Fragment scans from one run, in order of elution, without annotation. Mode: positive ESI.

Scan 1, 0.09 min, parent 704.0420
602.0139   7 | 622.0283   6 | 644.0113   100 | 645.0121   20

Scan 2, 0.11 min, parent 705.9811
84.9592   5 | 602.0231   18 | 644.0107   100 | 645.0161   14 | 705.9853   21

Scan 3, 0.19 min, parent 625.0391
214.9168   3 | 393.9718   4 | 415.9723   2 | 455.9878   3 | 475.9918   3 | 477.9894   5 | 540.0065   13 | 558.0161   4 | 622.0284   100 | 623.0320   18

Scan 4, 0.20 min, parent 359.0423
126.9731   10 | 132.0027   22 | 146.0179   16 | 199.9892   38 | 204.0238   24 | 255.0328   20 | 257.0484   16 | 269.0479   100 | 301.0367   34 | 359.0428   59

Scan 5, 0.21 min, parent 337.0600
132.0027   63 | 146.0176   37 | 175.0469   26 | 178.0087   29 | 203.0757   41 | 204.0231   79 | 233.0506   24 | 261.0465   22 | 279.0556   84 | 337.0607   100

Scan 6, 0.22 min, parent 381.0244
80.9479   34 | 132.0013   18 | 199.9898   76 | 203.0512   100 | 207.0126   22 | 255.0309   49 | 269.0476   28 | 323.0190   52 | 337.0344   35 | 381.0229   81

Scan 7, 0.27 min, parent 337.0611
132.0026   62 | 138.0504   14 | 146.0177   41 | 175.0437   39 | 178.0079   40 | 203.0766   39 | 204.0233   77 | 233.0497   23 | 279.0552   93 | 337.0610   100

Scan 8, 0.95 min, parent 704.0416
602.0184   22 | 644.0089   100 | 645.0106   11 | 685.9784   5

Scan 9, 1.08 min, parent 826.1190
146.0589   2 | 188.0698   31 | 189.0725   5 | 205.0962   10 | 206.0995   2 | 540.0043   3 | 622.0291   100 | 623.0284   15 | 624.0382   3 | 644.0057   1

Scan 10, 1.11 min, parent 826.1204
146.0597   2 | 188.0698   33 | 189.0724   7 | 205.0963   10 | 206.1023   1 | 249.0592   1 | 540.0104   2 | 622.0282   100 | 623.0319   15 | 624.0337   2

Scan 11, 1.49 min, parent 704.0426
175.0368   5 | 602.0270   9 | 644.0112   100 | 645.0142   12

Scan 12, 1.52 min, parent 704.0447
175.0342   8 | 602.0301   12 | 644.0099   100 | 645.0153   6 | 685.9756   6

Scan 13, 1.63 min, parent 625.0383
393.9718   2 | 415.9727   2 | 455.9882   2 | 475.9940   2 | 477.9881   4 | 540.0064   11 | 541.0077   2 | 558.0168   3 | 622.0287   100 | 623.0316   17

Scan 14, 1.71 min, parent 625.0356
393.9706   2 | 415.9730   1 | 455.9870   2 | 475.9940   2 | 477.9899   4 | 540.0062   11 | 541.0076   2 | 558.0165   4 | 622.0289   100 | 623.0319   17

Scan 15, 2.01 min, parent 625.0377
393.9702   2 | 413.9764   2 | 415.9724   1 | 455.9881   2 | 475.9941   2 | 477.9894   4 | 540.0063   11 | 558.0157   3 | 622.0288   100 | 623.0319   18

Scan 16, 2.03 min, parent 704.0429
582.0101   6 | 602.0228   17 | 603.0191   5 | 644.0123   100 | 645.0113   18

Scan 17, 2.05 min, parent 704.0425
602.0270   8 | 622.0288   6 | 644.0104   100 | 645.0087   13 | 685.9692   4

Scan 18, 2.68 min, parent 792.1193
171.0978   100 | 172.0993   13 | 644.0137   11 | 705.9692   4

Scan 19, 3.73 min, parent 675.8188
102.0533   29 | 120.0803   40 | 145.0594   24 | 175.1172   23 | 187.0716   22 | 445.2536   61 | 446.1495   23 | 574.2910   52 | 645.3312   100 | 646.3385   35

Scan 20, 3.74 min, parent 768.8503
159.0760   21 | 187.0704   67 | 274.1027   25 | 313.1150   26 | 445.2516   57 | 574.2949   42 | 645.3330   100 | 646.3347   32 | 758.4158   41 | 768.8463   22

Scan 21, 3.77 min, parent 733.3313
175.0705   23 | 175.1185   19 | 185.0551   37 | 187.0704   41 | 203.0658   20 | 242.0771   46 | 445.2512   57 | 574.2947   44 | 645.3317   100 | 646.3353   30

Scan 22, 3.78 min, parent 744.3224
158.0915   3 | 175.1187   10 | 445.2550   7 | 486.1373   3 | 583.1588   7 | 622.0195   3 | 686.8116   10 | 687.3087   6 | 687.8127   4 | 744.3218   100

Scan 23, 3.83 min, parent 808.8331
256.0922   34 | 313.1139   40 | 445.2510   75 | 574.2936   55 | 645.3315   100 | 646.3354   35 | 758.4172   48 | 759.8447   44 | 760.3450   35 | 808.8336   54

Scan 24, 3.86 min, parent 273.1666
84.9596   3 | 195.0339   3 | 271.1518   12 | 273.1657   100

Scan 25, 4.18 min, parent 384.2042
211.0912   11 | 244.1227   10 | 331.2132   11 | 384.2017   100

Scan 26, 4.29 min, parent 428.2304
233.0766   5 | 268.1038   4 | 386.0092   4 | 425.2217   5 | 425.7207   8 | 428.2296   100

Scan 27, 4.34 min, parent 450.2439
144.0759   3 | 156.0773   3 | 189.0511   3 | 217.0798   3 | 218.0992   3 | 240.0963   2 | 274.1454   5 | 447.2403   5 | 447.7398   3 | 450.2424   100

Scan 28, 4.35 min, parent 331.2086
210.0909   2 | 227.1168   5 | 240.0885   3 | 241.0949   3 | 255.1118   23 | 256.1161   2 | 283.1027   2 | 301.1138   2 | 329.1936   4 | 331.2080   100

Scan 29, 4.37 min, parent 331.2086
210.0913   3 | 227.0815   2 | 227.1151   6 | 240.0863   3 | 241.0943   5 | 255.1121   21 | 256.1140   2 | 283.1072   2 | 329.1945   7 | 331.2080   100

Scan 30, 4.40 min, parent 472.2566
140.0673   5 | 142.9382   3 | 162.0885   4 | 290.1733   4 | 469.2381   7 | 469.7504   5 | 472.2554   100

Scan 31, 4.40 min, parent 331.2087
213.1024   6 | 226.0720   16 | 227.1146   5 | 229.0960   6 | 241.0968   31 | 255.1149   7 | 268.0962   5 | 283.1082   18 | 329.1927   15 | 331.2083   100

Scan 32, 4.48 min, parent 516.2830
89.0573   3 | 299.1397   3 | 324.1070   2 | 333.0602   11 | 334.0676   3 | 514.2589   3 | 516.2814   100

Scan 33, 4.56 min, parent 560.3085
89.0584   4 | 144.0726   2 | 149.1330   2 | 199.0217   4 | 347.2200   3 | 387.2126   8 | 389.2269   3 | 557.3043   4 | 557.8203   2 | 560.3096   100

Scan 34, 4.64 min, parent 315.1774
123.0773   4 | 146.0582   4 | 149.0595   8 | 227.1172   16 | 255.1114   15 | 283.0529   4 | 315.1783   100

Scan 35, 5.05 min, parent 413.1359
133.1004   4 | 142.9374   100 | 157.0986   4 | 159.1145   5 | 160.9476   4 | 197.1332   11 | 198.1376   5 | 213.1631   10 | 214.1654   4 | 253.1940   20

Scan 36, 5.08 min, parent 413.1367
131.0843   5 | 142.9377   100 | 143.0831   4 | 145.0989   6 | 157.1046   4 | 197.1342   10 | 213.1628   12 | 253.1940   16 | 254.2010   8 | 271.2052   4

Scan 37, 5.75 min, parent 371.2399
100.9703   5 | 147.1148   5 | 171.1139   6 | 247.9317   5 | 254.2014   5 | 255.2061   9 | 355.2625   15 | 371.2400   100

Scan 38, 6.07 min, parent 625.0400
393.9709   2 | 413.9761   2 | 415.9723   2 | 455.9873   2 | 475.9932   3 | 477.9890   4 | 540.0058   11 | 558.0173   3 | 622.0289   100 | 623.0315   17

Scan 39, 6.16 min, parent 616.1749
393.9773   3 | 475.9956   5 | 477.9931   5 | 540.0072   15 | 555.1620   3 | 557.1613   29 | 558.0142   4 | 558.1677   11 | 614.1799   8 | 616.1765   100

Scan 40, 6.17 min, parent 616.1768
393.9721   3 | 477.9894   5 | 498.1483   3 | 540.0037   10 | 557.1633   37 | 558.0115   3 | 558.1651   14 | 559.1730   3 | 614.1861   8 | 616.1761   100

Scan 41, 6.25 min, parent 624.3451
255.2099   7 | 273.2208   1 | 393.9697   3 | 413.9768   2 | 455.9882   2 | 475.9929   3 | 477.9891   5 | 540.0058   12 | 558.0168   4 | 622.0288   100

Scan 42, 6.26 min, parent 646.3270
179.0660   3 | 199.0160   3 | 451.2802   14 | 453.2863   3 | 469.2922   100 | 470.2954   31 | 471.2961   6 | 511.3011   8 | 644.0098   3 | 646.3306   13

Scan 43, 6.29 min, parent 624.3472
393.9696   2 | 413.9771   1 | 415.9743   2 | 455.9869   2 | 475.9929   2 | 477.9891   4 | 540.0061   11 | 541.0078   1 | 558.0162   3 | 622.0286   100

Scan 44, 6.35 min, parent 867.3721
110.0705   1 | 437.1931   15 | 438.1948   3 | 453.1674   100 | 454.1700   26 | 455.1694   11 | 456.1608   2

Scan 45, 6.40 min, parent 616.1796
331.9615   13 | 475.9932   15 | 477.9887   31 | 540.0074   78 | 557.1621   32 | 558.0193   26 | 558.1694   20 | 572.1500   15 | 614.1620   27 | 616.1761   100

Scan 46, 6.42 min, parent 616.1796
415.9709   26 | 455.9851   27 | 475.9961   27 | 477.9867   48 | 540.0090   86 | 557.1616   52 | 558.0146   25 | 558.1666   24 | 572.1458   46 | 616.1788   100

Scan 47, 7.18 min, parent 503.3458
289.1792   47 | 467.2983   100 | 468.3017   20 | 501.3239   26

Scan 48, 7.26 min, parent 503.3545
121.1020   2 | 235.1283   2 | 247.1284   2 | 317.2043   4 | 319.2269   3 | 443.1988   2 | 467.2952   10 | 468.3059   3 | 501.3207   3 | 503.3542   100

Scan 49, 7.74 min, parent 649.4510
343.2264   3 | 343.2591   2 | 345.2374   3 | 649.4500   100

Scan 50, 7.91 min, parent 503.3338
337.2367   9 | 501.3156   9 | 503.3345   100

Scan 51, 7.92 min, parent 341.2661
81.0704   3 | 321.2044   5 | 341.2667   100

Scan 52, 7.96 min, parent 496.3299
321.1287   4 | 493.2804   13 | 496.3297   100

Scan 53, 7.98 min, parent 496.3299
181.0858   3 | 339.2270   3 | 433.2600   3 | 493.2751   11 | 493.3474   4 | 494.2818   3 | 496.3300   100

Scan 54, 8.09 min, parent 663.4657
136.0577   1 | 343.2143   1 | 345.2318   2 | 663.4653   100

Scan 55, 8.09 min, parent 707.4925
272.8313   4 | 345.2369   10 | 346.2437   4 | 707.4952   100

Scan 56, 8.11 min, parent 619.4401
331.9520   10 | 393.9698   20 | 413.9759   14 | 415.9735   12 | 455.9862   18 | 475.9936   23 | 477.9891   39 | 540.0058   100 | 558.0172   33 | 619.4399   54

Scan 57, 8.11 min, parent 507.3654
119.0845   3 | 227.1285   3 | 339.2497   100 | 340.2526   17 | 341.2666   3 | 505.3479   11 | 507.3627   17

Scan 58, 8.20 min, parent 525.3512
343.2234   2 | 361.2354   2 | 487.3410   2 | 522.5951   4 | 525.3488   100

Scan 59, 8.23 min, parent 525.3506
273.1804   5 | 361.2299   6 | 449.2869   5 | 450.2830   3 | 469.3262   7 | 487.3334   6 | 488.3415   5 | 522.6000   3 | 523.3195   5 | 525.3497   100

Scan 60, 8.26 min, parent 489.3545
140.0660   17 | 263.0454   27 | 319.1098   51 | 320.1131   10 | 373.2720   6 | 375.1711   60 | 376.1762   23 | 473.3581   6 | 487.3522   100 | 489.3534   91

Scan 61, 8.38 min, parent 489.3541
135.1170   6 | 153.1264   5 | 263.0461   28 | 319.1084   51 | 320.1112   6 | 375.1720   67 | 376.1738   21 | 431.2339   10 | 487.3424   12 | 489.3555   100

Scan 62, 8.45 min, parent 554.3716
107.0858   1 | 109.1013   1 | 135.0825   1 | 135.1149   1 | 311.2946   1 | 515.3282   1 | 519.3006   2 | 551.6329   2 | 552.3609   1 | 554.3711   100

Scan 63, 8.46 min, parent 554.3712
109.1005   2 | 329.1656   1 | 331.2083   1 | 389.2529   1 | 519.3004   2 | 551.6329   4 | 554.3718   100

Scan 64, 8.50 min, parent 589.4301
125.0938   2 | 553.3478   5 | 555.3544   3 | 587.5453   12 | 589.4295   100

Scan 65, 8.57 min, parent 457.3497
81.0703   3 | 95.0845   2 | 135.1156   2 | 270.3169   2 | 343.2199   12 | 345.2344   4 | 391.3569   2 | 418.3784   3 | 457.3491   100

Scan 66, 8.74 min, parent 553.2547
311.2966   8 | 343.2225   6 | 361.2343   28 | 362.2195   7 | 420.1819   7 | 550.6294   100 | 551.3380   8 | 551.3713   9 | 551.6332   47 | 553.2556   91

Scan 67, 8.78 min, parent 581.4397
255.2314   40 | 267.1262   11 | 283.2626   32 | 284.2635   15 | 299.1798   16 | 359.2238   12 | 522.3271   10 | 565.3826   14 | 579.3617   58 | 581.4399   100

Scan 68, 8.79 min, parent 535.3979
109.1003   4 | 129.0521   5 | 163.1526   3 | 195.1385   4 | 219.1343   6 | 283.1890   9 | 339.2508   100 | 340.2537   17 | 533.3781   13 | 535.3928   19

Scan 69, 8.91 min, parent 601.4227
175.1316   7 | 301.2119   100 | 302.2147   32 | 343.2178   7 | 389.2505   14 | 447.2950   18 | 505.3360   12 | 563.3731   15 | 565.3839   7 | 599.3890   15

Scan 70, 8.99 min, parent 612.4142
137.1355   2 | 217.1248   2 | 233.0785   2 | 251.0902   2 | 279.2300   3 | 283.2618   7 | 308.1625   3 | 609.3460   6 | 610.3572   3 | 612.4136   100

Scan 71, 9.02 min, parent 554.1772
223.0622   86 | 225.0446   40 | 267.0006   35 | 281.0522   38 | 285.0092   41 | 299.0607   63 | 355.0693   100 | 357.0692   36 | 551.6328   58 | 552.6379   38

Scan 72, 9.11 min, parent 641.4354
283.2647   7 | 311.2939   4 | 312.3005   1 | 607.3932   5 | 608.3889   1 | 621.4420   1 | 638.6052   2 | 639.4030   1 | 639.4554   1 | 641.4338   100

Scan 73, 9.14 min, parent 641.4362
283.2598   1 | 311.2974   5 | 312.3005   1 | 579.3688   1 | 605.3792   1 | 607.3942   5 | 608.3973   2 | 638.5103   1 | 638.6105   1 | 641.4360   100

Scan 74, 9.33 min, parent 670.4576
140.0641   1 | 283.2607   1 | 389.2449   1 | 493.3248   3 | 494.3155   1 | 635.4167   1 | 637.4418   2 | 638.4489   1 | 667.6353   1 | 670.4573   100

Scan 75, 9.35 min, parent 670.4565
311.2930   2 | 313.1804   1 | 447.2956   1 | 494.3379   1 | 635.4249   1 | 637.4373   1 | 668.4214   1 | 670.4560   100

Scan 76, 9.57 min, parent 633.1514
223.0615   5 | 224.0683   2 | 287.0052   2 | 299.0627   3 | 300.0624   3 | 301.0591   3 | 355.0683   5 | 356.0716   3 | 357.0685   7 | 633.1517   100

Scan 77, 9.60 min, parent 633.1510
73.0464   3 | 149.0464   3 | 299.0630   6 | 300.0700   3 | 355.0710   5 | 356.0666   7 | 357.0687   11 | 631.3688   3 | 631.4682   4 | 633.1502   100

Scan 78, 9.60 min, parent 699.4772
355.3016   4 | 384.3273   34 | 385.3306   13 | 401.3527   22 | 661.4406   17 | 662.4412   8 | 663.4477   4 | 665.5990   19 | 666.6038   6 | 699.4783   100

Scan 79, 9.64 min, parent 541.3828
80.9474   9 | 184.8871   10 | 256.2643   21 | 259.1292   9 | 261.1436   100 | 262.1444   9 | 283.2653   6 | 309.2831   7 | 311.2936   8 | 325.2136   7

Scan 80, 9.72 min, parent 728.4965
685.4354   2 | 728.4941   100

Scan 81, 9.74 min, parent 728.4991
140.0694   1 | 661.4584   2 | 728.4988   100

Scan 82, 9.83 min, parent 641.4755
283.2627   10 | 311.2955   5 | 325.2106   5 | 326.2149   3 | 359.2120   7 | 361.2324   100 | 362.2372   18 | 638.6002   4 | 639.4578   11 | 641.4709   43

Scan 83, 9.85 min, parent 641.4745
184.8863   5 | 311.3023   4 | 312.2957   5 | 325.2151   6 | 359.2202   6 | 360.2215   5 | 361.2313   100 | 362.2359   34 | 639.4558   13 | 641.4731   59

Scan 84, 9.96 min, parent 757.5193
184.0697   5 | 284.8108   3 | 339.2491   3 | 342.7659   4 | 361.2330   7 | 619.4948   3 | 620.4935   3 | 641.4683   10 | 663.4485   4 | 757.5173   100

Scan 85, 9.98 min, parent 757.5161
123.0443   3 | 184.0736   3 | 284.8129   6 | 361.2356   3 | 619.4874   5 | 641.4767   8 | 663.4664   3 | 757.5179   100

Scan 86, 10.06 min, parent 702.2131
223.0633   29 | 285.0095   20 | 299.0617   33 | 341.0163   27 | 355.0693   100 | 356.0716   32 | 357.0678   18 | 359.0288   31 | 371.1000   27 | 429.0891   21

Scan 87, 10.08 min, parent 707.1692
223.0642   4 | 225.0602   2 | 281.0509   2 | 341.0202   2 | 343.0180   3 | 355.0703   4 | 356.0725   3 | 357.0654   7 | 431.0863   2 | 707.1697   100

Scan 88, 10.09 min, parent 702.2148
223.0643   38 | 281.0504   22 | 285.0100   21 | 299.0592   33 | 341.0177   25 | 355.0701   100 | 356.0697   34 | 359.0301   35 | 371.1002   17 | 429.0883   19

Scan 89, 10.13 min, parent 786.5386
184.0730   6 | 284.8146   6 | 285.8139   8 | 339.2602   3 | 619.5085   6 | 620.5040   5 | 786.5394   100

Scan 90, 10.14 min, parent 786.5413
184.0712   6 | 284.8132   12 | 285.8069   6 | 342.7755   4 | 344.7704   4 | 619.4803   8 | 620.4952   6 | 786.5394   100

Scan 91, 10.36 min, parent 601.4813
284.8123   5 | 557.5013   17 | 599.4600   9 | 601.4822   100

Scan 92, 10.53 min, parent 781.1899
223.0623   4 | 284.8105   3 | 285.0075   3 | 299.0628   4 | 341.0153   3 | 355.0694   4 | 356.0691   6 | 357.0659   6 | 371.1015   3 | 781.1884   100

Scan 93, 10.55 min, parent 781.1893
223.0630   4 | 285.0090   2 | 355.0692   7 | 356.0724   5 | 357.0705   8 | 358.0688   3 | 359.0277   2 | 361.0260   3 | 371.1012   3 | 781.1891   100

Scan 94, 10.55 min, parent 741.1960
147.0655   35 | 149.0446   50 | 221.0846   38 | 239.0952   32 | 281.0498   92 | 299.0612   100 | 341.0179   60 | 355.0710   27 | 359.0292   65 | 415.0345   29

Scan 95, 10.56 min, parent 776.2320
223.0636   35 | 281.0514   18 | 285.0088   18 | 299.0615   24 | 341.0175   17 | 355.0699   100 | 356.0712   28 | 359.0302   25 | 371.1002   29 | 429.0893   18

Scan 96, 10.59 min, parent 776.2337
223.0642   28 | 281.0531   28 | 285.0125   28 | 299.0641   58 | 355.0698   100 | 356.0731   40 | 357.0656   28 | 359.0295   25 | 371.1007   33 | 429.0893   37

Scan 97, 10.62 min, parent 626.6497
331.9578   4 | 332.9561   4 | 477.9912   5 | 478.9915   5 | 541.0078   17 | 542.0104   8 | 622.0297   6 | 623.0316   100 | 624.0343   71 | 625.0325   9

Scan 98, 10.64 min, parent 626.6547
456.9829   4 | 476.9968   7 | 478.9946   6 | 540.0092   5 | 541.0106   17 | 542.0101   5 | 622.0341   6 | 623.0331   100 | 624.0351   69 | 625.0411   11

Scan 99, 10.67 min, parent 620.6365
331.9539   10 | 393.9711   20 | 413.9760   13 | 415.9725   13 | 455.9886   17 | 475.9933   19 | 477.9902   36 | 540.0072   100 | 541.0088   11 | 558.0178   31

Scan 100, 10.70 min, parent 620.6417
331.9539   11 | 393.9703   24 | 413.9757   13 | 415.9729   14 | 455.9871   19 | 475.9937   21 | 477.9896   38 | 540.0062   100 | 541.0082   10 | 558.0175   33

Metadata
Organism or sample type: Homo sapiens
Mass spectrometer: maXis
Preparation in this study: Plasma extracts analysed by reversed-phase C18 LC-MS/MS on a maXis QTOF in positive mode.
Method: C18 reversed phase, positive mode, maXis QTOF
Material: blood plasma
Title: ONR - Human-Plasma - QTOF
Accession: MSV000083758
